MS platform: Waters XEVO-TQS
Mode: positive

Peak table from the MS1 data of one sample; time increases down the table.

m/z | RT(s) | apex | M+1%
126.302 | 358 | 1.4e7 | -
96.815 | 358 | 1.0e7 | -
97.130 | 358 | 1.0e7 | -
96.941 | 358 | 1.0e7 | -
97.004 | 358 | 1.0e7 | -
94.420 | 358 | 9.6e6 | -
96.689 | 358 | 9.5e6 | -
97.193 | 358 | 9.4e6 | -
96.878 | 358 | 9.3e6 | -
96.563 | 358 | 8.7e6 | -
95.302 | 358 | 8.4e6 | -
96.626 | 358 | 8.2e6 | -
96.752 | 358 | 8.2e6 | -
143.818 | 358 | 8.2e6 | -
143.944 | 358 | 8.0e6 | -
97.067 | 358 | 7.9e6 | -
96.500 | 358 | 7.7e6 | -
143.881 | 358 | 7.6e6 | -
143.440 | 358 | 7.5e6 | -
144.070 | 358 | 7.1e6 | -
144.196 | 358 | 7.1e6 | -
144.007 | 358 | 6.9e6 | -
144.133 | 358 | 6.6e6 | -
143.629 | 358 | 6.5e6 | -
97.256 | 358 | 6.4e6 | -
143.755 | 358 | 6.4e6 | -
126.365 | 358 | 6.4e6 | -
143.692 | 358 | 6.1e6 | -
143.566 | 358 | 6.0e6 | -
96.374 | 358 | 5.8e6 | -
95.365 | 358 | 5.7e6 | -
143.503 | 358 | 5.7e6 | -
180.867 | 358 | 5.7e6 | -
96.437 | 358 | 4.8e6 | -
81.063 | 358 | 4.4e6 | -
362.455 | 358 | 4.4e6 | -
144.259 | 358 | 3.8e6 | -
180.993 | 358 | 3.8e6 | -
80.811 | 358 | 3.6e6 | -
281.679 | 358 | 3.0e6 | -
110.739 | 360 | 5.9e6 | -
486.579 | 360 | 5.2e6 | 68
111.117 | 360 | 5.2e6 | -
111.054 | 360 | 4.6e6 | -
110.613 | 360 | 4.3e6 | -
110.550 | 360 | 3.5e6 | -
110.991 | 362 | 5.2e6 | -
110.928 | 362 | 5.2e6 | -
111.180 | 362 | 4.5e6 | -
110.802 | 362 | 4.5e6 | -
485.634 | 364 | 3.2e6 | -
174.314 | 366 | 1.3e7 | -
175.952 | 366 | 9.9e6 | -
175.448 | 366 | 8.5e6 | -
175.700 | 366 | 7.8e6 | -
175.574 | 366 | 7.8e6 | -
176.141 | 366 | 7.7e6 | -
175.889 | 366 | 7.6e6 | -
176.015 | 366 | 7.4e6 | -
362.202 | 366 | 5.8e6 | -
260.382 | 368 | 4.2e7 | -
298.754 | 368 | 1.9e7 | 34
299.006 | 368 | 1.8e7 | -
298.880 | 368 | 1.7e7 | -
298.565 | 368 | 1.7e7 | -
298.817 | 368 | 1.6e7 | -
298.943 | 368 | 1.6e7 | 24
298.628 | 368 | 1.6e7 | -
298.691 | 368 | 1.6e7 | 58
260.319 | 368 | 1.6e7 | -
299.069 | 368 | 1.5e7 | 26
298.502 | 368 | 1.4e7 | -
298.439 | 368 | 1.4e7 | -
299.132 | 368 | 1.3e7 | -
298.376 | 368 | 1.2e7 | -
261.579 | 368 | 9.8e6 | -
158.877 | 368 | 7.6e6 | -
298.313 | 368 | 7.4e6 | -
459.108 | 368 | 4.7e6 | -
300.014 | 368 | 4.6e6 | -
300.077 | 368 | 4.0e6 | -
299.888 | 368 | 3.7e6 | -
239.842 | 368 | 3.3e6 | -
320.302 | 368 | 3.1e6 | -
158.751 | 370 | 8.7e6 | -
158.940 | 370 | 8.3e6 | -
158.688 | 370 | 8.3e6 | -
159.066 | 370 | 8.2e6 | -
159.003 | 370 | 8.2e6 | -
158.562 | 370 | 7.8e6 | -
158.814 | 370 | 7.4e6 | -
158.499 | 370 | 7.1e6 | -
159.129 | 370 | 6.6e6 | -
158.625 | 370 | 6.4e6 | -
158.436 | 370 | 6.3e6 | -
159.192 | 370 | 5.9e6 | -
299.762 | 370 | 4.7e6 | -
159.255 | 370 | 4.2e6 | -
158.373 | 370 | 3.6e6 | -
299.825 | 370 | 3.3e6 | -
300.203 | 370 | 3.3e6 | -
362.076 | 372 | 6.6e6 | -
305.559 | 372 | 3.7e6 | -
239.905 | 372 | 3.6e6 | -
320.680 | 374 | 5.6e6 | -
459.045 | 374 | 5.5e6 | -
173.306 | 374 | 5.2e6 | -
334.542 | 374 | 4.2e6 | -
283.947 | 374 | 3.2e6 | -
156.672 | 376 | 1.5e7 | -
173.117 | 376 | 1.4e7 | -
172.361 | 376 | 8.1e6 | -
246.269 | 376 | 6.1e6 | -
362.328 | 376 | 5.8e6 | -
326.666 | 376 | 3.8e6 | -
156.987 | 378 | 1.7e7 | -
157.113 | 378 | 1.7e7 | -
156.924 | 378 | 1.6e7 | -
156.609 | 378 | 1.5e7 | -
245.828 | 378 | 1.4e7 | -
156.861 | 378 | 1.4e7 | -
156.546 | 378 | 1.4e7 | -
246.017 | 378 | 1.3e7 | -
157.176 | 378 | 1.3e7 | -
245.891 | 378 | 1.3e7 | -
245.638 | 378 | 1.2e7 | -
156.483 | 378 | 1.2e7 | -
245.701 | 378 | 1.2e7 | -
157.239 | 378 | 1.1e7 | -
245.575 | 378 | 1.1e7 | -
245.764 | 378 | 1.1e7 | -
156.420 | 378 | 9.4e6 | -
246.206 | 378 | 9.2e6 | -
245.512 | 378 | 8.7e6 | -
485.697 | 378 | 5.2e6 | -
457.596 | 378 | 4.5e6 | -
326.729 | 378 | 4.1e6 | -
459.486 | 378 | 4.0e6 | -
200.462 | 378 | 4.0e6 | -
202.478 | 380 | 4.2e7 | -
202.415 | 380 | 3.4e7 | -
203.297 | 380 | 3.1e7 | 24
261.453 | 380 | 1.3e7 | -
261.642 | 380 | 9.2e6 | -
262.083 | 380 | 8.9e6 | -
203.990 | 380 | 8.9e6 | -
262.146 | 380 | 8.1e6 | -
203.927 | 380 | 7.6e6 | -
204.053 | 380 | 7.2e6 | -
204.117 | 380 | 7.1e6 | -
203.675 | 380 | 6.8e6 | -
203.486 | 380 | 6.5e6 | -
203.612 | 380 | 6.1e6 | -
204.180 | 380 | 5.7e6 | -
239.968 | 380 | 4.7e6 | -
362.391 | 380 | 4.5e6 | -
326.414 | 380 | 3.7e6 | -
202.352 | 382 | 1.4e7 | -
261.957 | 382 | 1.0e7 | -
261.894 | 382 | 9.6e6 | 46
262.020 | 382 | 9.0e6 | -
395.786 | 382 | 3.4e6 | -
94.861 | 384 | 4.1e7 | -
94.987 | 384 | 4.0e7 | -
94.672 | 384 | 3.9e7 | -
94.798 | 384 | 3.9e7 | -
94.924 | 384 | 3.9e7 | -
94.735 | 384 | 3.8e7 | -
94.609 | 384 | 3.5e7 | -
95.176 | 384 | 3.5e7 | -
94.546 | 384 | 3.0e7 | -
95.239 | 384 | 2.9e7 | -
94.483 | 384 | 2.8e7 | -
94.420 | 384 | 1.9e7 | -
95.302 | 384 | 1.8e7 | -
80.685 | 384 | 1.4e7 | -
80.811 | 384 | 1.4e7 | -
81.063 | 384 | 1.4e7 | -
81.000 | 384 | 1.3e7 | -
80.937 | 384 | 1.3e7 | -
81.126 | 384 | 1.3e7 | -
80.559 | 384 | 1.2e7 | -
80.748 | 384 | 1.2e7 | -
80.622 | 384 | 1.2e7 | -
122.144 | 384 | 1.2e7 | -
121.766 | 384 | 1.1e7 | -
121.577 | 384 | 1.1e7 | -
80.496 | 384 | 1.0e7 | -
125.735 | 384 | 8.3e6 | -
125.609 | 384 | 8.2e6 | -
80.433 | 384 | 8.2e6 | -
125.924 | 384 | 8.0e6 | -
126.176 | 384 | 7.5e6 | -
122.270 | 384 | 7.4e6 | -
486.516 | 384 | 7.0e6 | -
95.743 | 384 | 3.9e6 | -
143.503 | 386 | 4.4e7 | -
95.050 | 386 | 4.2e7 | -
95.113 | 386 | 4.2e7 | -
144.196 | 386 | 4.0e7 | -
